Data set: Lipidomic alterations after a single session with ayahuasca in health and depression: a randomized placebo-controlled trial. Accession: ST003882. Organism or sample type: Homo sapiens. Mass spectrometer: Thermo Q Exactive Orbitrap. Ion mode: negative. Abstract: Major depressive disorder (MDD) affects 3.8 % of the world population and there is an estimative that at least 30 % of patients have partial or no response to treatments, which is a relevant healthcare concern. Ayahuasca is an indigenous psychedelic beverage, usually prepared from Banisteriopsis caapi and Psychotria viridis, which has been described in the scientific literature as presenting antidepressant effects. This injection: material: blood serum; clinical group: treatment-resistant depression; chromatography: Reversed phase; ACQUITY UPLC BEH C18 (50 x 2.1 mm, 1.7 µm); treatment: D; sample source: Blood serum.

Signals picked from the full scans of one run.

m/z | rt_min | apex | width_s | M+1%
209.9340 | 10.03 | 1.3e5 | 5 | -
361.2235 | 10.03 | 1.2e5 | 4 | -
148.9700 | 10.03 | 9.9e4 | 5 | -
531.2838 | 10.04 | 2.0e5 | 4 | -
127.0400 | 10.04 | 1.4e5 | 11 | -
442.9802 | 10.04 | 1.2e5 | 4 | -
723.2861 | 10.05 | 1.5e5 | 5 | -
379.2525 | 10.06 | 1.5e5 | 9 | -
224.9930 | 10.06 | 1.2e5 | 9 | -
217.0140 | 10.07 | 3.5e5 | 6 | -
202.0294 | 10.07 | 2.7e5 | 14 | -
686.5684 | 10.07 | 2.1e5 | 15 | -
417.2501 | 10.07 | 1.5e5 | 14 | -
305.1607 | 10.07 | 1.3e5 | 9 | -
331.1766 | 10.07 | 1.2e5 | 19 | -
465.0416 | 10.07 | 1.1e5 | 11 | -
866.5917 | 10.09 | 3.8e5 | 30 | -
486.3099 | 10.09 | 1.8e5 | 35 | -
445.2581 | 10.09 | 1.4e5 | 4 | -
215.1289 | 10.09 | 1.3e5 | 46 | -
415.1969 | 10.09 | 9.9e4 | 4 | -
301.0779 | 10.10 | 2.0e5 | 21 | -
661.5260 | 10.10 | 1.9e5 | 8 | -
512.3294 | 10.10 | 1.8e5 | 20 | -
766.3430 | 10.10 | 1.8e5 | 10 | -
661.3473 | 10.10 | 1.6e5 | 4 | -
345.1922 | 10.10 | 1.4e5 | 12 | -
355.0107 | 10.11 | 3.2e5 | 66 | -
112.0016 | 10.11 | 1.4e5 | 14 | -
122.0329 | 10.11 | 1.3e5 | 14 | -
461.2401 | 10.11 | 1.2e5 | 9 | -
619.5670 | 10.11 | 1.2e5 | 4 | -
828.2825 | 10.12 | 2.7e5 | 7 | 59
641.2622 | 10.12 | 2.4e5 | 7 | -
767.2861 | 10.12 | 2.1e5 | 26 | -
563.2845 | 10.12 | 2.1e5 | 6 | -
804.2633 | 10.12 | 1.8e5 | 16 | -
473.2815 | 10.12 | 1.8e5 | 12 | -
361.1869 | 10.12 | 1.5e5 | 6 | -
879.2796 | 10.12 | 1.5e5 | 7 | -
713.3010 | 10.12 | 1.3e5 | 6 | -
301.1657 | 10.13 | 2.2e5 | 19 | -
681.3017 | 10.13 | 1.9e5 | 18 | -
257.1033 | 10.13 | 1.8e5 | 22 | -
229.1079 | 10.13 | 1.6e5 | 14 | -
217.0887 | 10.13 | 1.5e5 | 19 | -
509.3157 | 10.13 | 1.5e5 | 16 | -
538.3061 | 10.13 | 1.5e5 | 6 | -
227.1655 | 10.13 | 1.4e5 | 13 | -
315.1814 | 10.13 | 1.2e5 | 5 | -
447.3337 | 10.15 | 4.1e5 | 22 | -
922.5794 | 10.15 | 3.0e5 | 31 | -
319.0339 | 10.15 | 2.5e5 | 26 | -
211.1340 | 10.15 | 2.2e5 | 29 | -
419.2286 | 10.15 | 1.5e5 | 9 | -
173.1182 | 10.15 | 1.4e5 | 8 | -
192.1393 | 10.15 | 1.4e5 | 13 | -
229.0448 | 10.15 | 1.3e5 | 6 | -
403.2337 | 10.15 | 1.2e5 | 9 | -
619.3501 | 10.15 | 1.1e5 | 7 | -
437.0256 | 10.16 | 2.3e5 | 34 | -
377.0038 | 10.16 | 2.2e5 | 14 | -
315.1451 | 10.16 | 2.1e5 | 25 | -
354.0140 | 10.16 | 1.9e5 | 11 | -
203.9827 | 10.16 | 1.4e5 | 16 | -
140.9723 | 10.16 | 1.4e5 | 33 | -
330.9471 | 10.16 | 1.2e5 | 4 | -
734.5685 | 10.16 | 1.2e5 | 4 | -
187.0976 | 10.17 | 1.6e5 | 6 | -
490.2504 | 10.17 | 1.5e5 | 9 | -
141.0532 | 10.17 | 1.3e5 | 6 | -
561.3263 | 10.18 | 3.3e5 | 17 | -
409.4051 | 10.18 | 3.0e5 | 32 | -
819.3125 | 10.18 | 2.1e5 | 12 | -
341.1962 | 10.18 | 2.0e5 | 20 | -
449.0981 | 10.20 | 2.1e5 | 23 | -
363.2026 | 10.20 | 1.2e5 | 12 | -
593.3185 | 10.21 | 1.9e5 | 17 | -
243.1602 | 10.21 | 1.5e5 | 8 | -
209.0671 | 10.21 | 1.1e5 | 4 | -
510.3557 | 10.22 | 3.9e5 | 20 | -
403.1971 | 10.22 | 2.2e5 | 28 | -
141.0125 | 10.22 | 1.9e5 | 8 | -
271.2282 | 10.22 | 1.7e5 | 32 | -
923.5832 | 10.22 | 1.5e5 | 22 | -
867.5951 | 10.23 | 2.2e5 | 27 | -
202.9970 | 10.23 | 1.8e5 | 11 | -
416.9753 | 10.23 | 1.8e5 | 6 | -
257.0521 | 10.23 | 1.2e5 | 13 | -
228.0453 | 10.24 | 2.5e5 | 23 | -
283.1916 | 10.24 | 1.9e5 | 11 | -
431.2285 | 10.24 | 1.9e5 | 32 | -
239.1289 | 10.25 | 2.3e5 | 27 | -
287.0447 | 10.25 | 2.2e5 | 27 | -
387.2028 | 10.25 | 2.0e5 | 20 | -
157.0505 | 10.25 | 1.9e5 | 24 | -
375.1663 | 10.25 | 1.9e5 | 15 | -
187.0977 | 10.25 | 1.7e5 | 5 | -
537.3042 | 10.27 | 4.3e5 | 19 | -
445.2437 | 10.27 | 1.5e5 | 7 | -
421.3000 | 10.28 | 2.1e5 | 8 | -
194.9886 | 10.28 | 2.0e5 | 6 | -
328.8849 | 10.28 | 1.8e5 | 9 | -
318.0366 | 10.29 | 3.4e5 | 58 | -
389.0767 | 10.29 | 3.4e5 | 71 | -
376.8915 | 10.29 | 2.2e5 | 13 | -
423.4210 | 10.30 | 3.9e5 | 22 | -
343.1762 | 10.30 | 2.1e5 | 14 | -
632.8427 | 10.30 | 1.9e5 | 6 | -
538.3062 | 10.31 | 2.0e5 | 7 | -
495.3377 | 10.31 | 1.9e5 | 9 | -
431.0300 | 10.31 | 1.8e5 | 30 | -
174.9925 | 10.31 | 1.8e5 | 16 | -
711.3427 | 10.31 | 1.6e5 | 6 | -
361.0123 | 10.31 | 1.4e5 | 4 | -
556.8574 | 10.33 | 2.5e5 | 6 | -
257.1397 | 10.33 | 2.5e5 | 32 | -
465.4311 | 10.33 | 2.4e5 | 14 | -
269.0133 | 10.33 | 2.3e5 | 18 | -
280.9736 | 10.33 | 2.0e5 | 4 | -
334.9384 | 10.33 | 1.7e5 | 4 | -
357.1920 | 10.34 | 2.5e5 | 23 | -
478.9855 | 10.34 | 2.4e5 | 16 | -
689.3100 | 10.34 | 1.9e5 | 6 | -
327.1454 | 10.34 | 1.5e5 | 4 | -
156.0050 | 10.34 | 1.4e5 | 4 | -
202.0295 | 10.35 | 3.5e5 | 6 | -
201.0769 | 10.35 | 2.1e5 | 30 | -
183.0331 | 10.36 | 2.8e5 | 27 | -
389.1818 | 10.36 | 2.2e5 | 20 | -
125.0971 | 10.36 | 2.0e5 | 6 | -
216.0045 | 10.36 | 2.0e5 | 4 | -
650.7994 | 10.36 | 1.9e5 | 10 | -
572.8231 | 10.37 | 2.5e5 | 7 | -
391.3061 | 10.37 | 2.4e5 | 9 | -
415.2338 | 10.37 | 2.3e5 | 26 | -
224.0233 | 10.37 | 2.2e5 | 22 | -
490.8193 | 10.37 | 2.2e5 | 12 | -
468.8369 | 10.37 | 2.1e5 | 11 | -
401.9991 | 10.37 | 1.9e5 | 7 | -
487.2904 | 10.37 | 1.9e5 | 11 | -
436.8589 | 10.37 | 1.7e5 | 9 | -
733.5662 | 10.39 | 3.9e5 | 14 | -
284.0304 | 10.39 | 3.3e5 | 41 | -
313.1654 | 10.39 | 2.3e5 | 21 | -
300.2627 | 10.39 | 2.2e5 | 37 | -
301.0778 | 10.39 | 2.1e5 | 12 | -
213.0257 | 10.40 | 3.6e5 | 68 | -
375.2938 | 10.40 | 3.3e5 | 29 | -
744.2960 | 10.40 | 3.3e5 | 14 | -
973.7842 | 10.40 | 3.2e5 | 3 | 60
603.3242 | 10.40 | 2.1e5 | 4 | -
259.1553 | 10.40 | 2.1e5 | 24 | -
598.3511 | 10.41 | 3.5e5 | 23 | -
314.9805 | 10.41 | 3.0e5 | 45 | -
178.9431 | 10.41 | 1.7e5 | 6 | -
766.2881 | 10.42 | 4.1e5 | 36 | -
676.2922 | 10.42 | 3.5e5 | 12 | -
661.5258 | 10.42 | 3.2e5 | 18 | -
686.5690 | 10.42 | 2.6e5 | 21 | -
316.9245 | 10.42 | 2.6e5 | 15 | -
333.1558 | 10.42 | 2.6e5 | 7 | -
820.3149 | 10.42 | 2.5e5 | 7 | -
805.2628 | 10.42 | 1.5e5 | 6 | -
396.8764 | 10.43 | 3.8e5 | 45 | -
684.5978 | 10.43 | 3.5e5 | 23 | -
621.2078 | 10.43 | 3.4e5 | 18 | -
416.9754 | 10.43 | 3.3e5 | 4 | -
304.9644 | 10.43 | 3.0e5 | 27 | -
695.6310 | 10.43 | 2.3e5 | 5 | -
209.9342 | 10.43 | 2.2e5 | 18 | -
135.0452 | 10.45 | 3.2e5 | 11 | -
334.9385 | 10.45 | 2.7e5 | 35 | -
287.9117 | 10.45 | 2.1e5 | 19 | -
156.9984 | 10.45 | 2.1e5 | 25 | -
389.2905 | 10.45 | 1.9e5 | 4 | -
252.9791 | 10.45 | 1.7e5 | 5 | -
765.3410 | 10.46 | 3.9e5 | 17 | -
141.0224 | 10.46 | 3.8e5 | 8 | -
819.3126 | 10.46 | 3.4e5 | 12 | -
593.3186 | 10.46 | 3.4e5 | 18 | -
661.6141 | 10.46 | 3.3e5 | 6 | -
216.9186 | 10.46 | 2.6e5 | 34 | -
201.0768 | 10.46 | 2.4e5 | 6 | -
719.6558 | 10.46 | 2.1e5 | 9 | -
203.9908 | 10.47 | 4.3e5 | 40 | -
256.9461 | 10.47 | 4.0e5 | 38 | -
491.2448 | 10.47 | 3.9e5 | 4 | -
372.8863 | 10.47 | 3.0e5 | 37 | -
711.3425 | 10.47 | 2.9e5 | 11 | -
268.9016 | 10.47 | 2.7e5 | 14 | -
389.1814 | 10.47 | 2.3e5 | 5 | -
311.2955 | 10.47 | 2.3e5 | 21 | -
245.1031 | 10.47 | 2.2e5 | 8 | -
643.3557 | 10.48 | 4.2e5 | 21 | -
663.6297 | 10.48 | 3.5e5 | 13 | -
329.1607 | 10.48 | 3.2e5 | 19 | -
332.8839 | 10.48 | 2.7e5 | 12 | -
224.9930 | 10.48 | 2.3e5 | 10 | -
144.1110 | 10.48 | 2.0e5 | 9 | -
